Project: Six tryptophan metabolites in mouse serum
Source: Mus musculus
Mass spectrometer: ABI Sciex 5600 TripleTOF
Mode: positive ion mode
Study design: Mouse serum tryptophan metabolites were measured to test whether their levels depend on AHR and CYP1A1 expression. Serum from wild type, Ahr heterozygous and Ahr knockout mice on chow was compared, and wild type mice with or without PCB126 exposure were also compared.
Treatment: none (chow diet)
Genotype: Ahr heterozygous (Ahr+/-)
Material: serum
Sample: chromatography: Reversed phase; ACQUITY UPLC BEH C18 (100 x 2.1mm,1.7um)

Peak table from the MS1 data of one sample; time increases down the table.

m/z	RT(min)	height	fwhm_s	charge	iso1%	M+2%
391.283	12.35	1.1e4	10	-	-	-
441.207	12.35	2.1e3	18	-	-	-
325.197	12.43	3.2e4	8	1	15	-
285.205	12.43	1.2e4	8	1	20	-
303.216	12.43	8.6e3	8	-	-	-
558.316	12.43	1.5e3	16	1	22	-
409.160	12.48	2.8e3	10	1	25	-
536.333	12.48	2.2e3	13	1	28	-
237.148	12.48	1.5e3	8	-	-	-
387.179	12.48	1.2e3	13	-	-	-
432.237	12.48	1.2e3	8	-	-	-
457.328	12.52	1.3e3	13	-	-	-
439.228	12.61	6.4e4	8	1	19	-
417.246	12.61	3.6e4	8	1	21	-
434.273	12.61	3.5e3	8	-	-	-
473.165	12.61	2.8e3	10	-	-	-
257.174	12.61	1.2e3	13	-	-	-
367.209	12.69	7.9e3	10	1	21	-
345.226	12.69	1.9e3	8	-	-	-
307.262	12.69	1.5e3	36	1	21	-
370.295	12.74	1.0e4	10	1	22	-
584.332	12.74	1.0e4	10	1	34	-
606.314	12.74	4.2e3	10	1	27	-
524.275	12.74	2.7e3	10	-	-	-
311.182	12.74	2.3e3	13	-	-	-
455.314	12.74	1.8e3	16	1	24	-
560.333	12.78	1.1e4	10	1	28	-
582.314	12.78	3.8e3	13	1	30	-
357.278	12.78	2.3e3	16	-	-	-
241.179	12.78	2.0e3	8	-	-	-
542.322	12.78	1.8e3	13	-	-	-
500.275	12.78	1.1e3	10	-	-	-
339.213	12.82	4.0e3	16	1	20	-
54.008	12.86	7.1e3	168	-	-	-
379.243	12.86	1.9e3	8	-	-	-
453.244	12.91	5.9e4	8	-	-	-
431.263	12.91	4.5e4	8	-	-	-
413.254	12.91	1.2e4	16	-	-	-
391.283	12.91	2.2e3	16	1	25	-
299.221	12.91	1.6e3	10	-	-	-
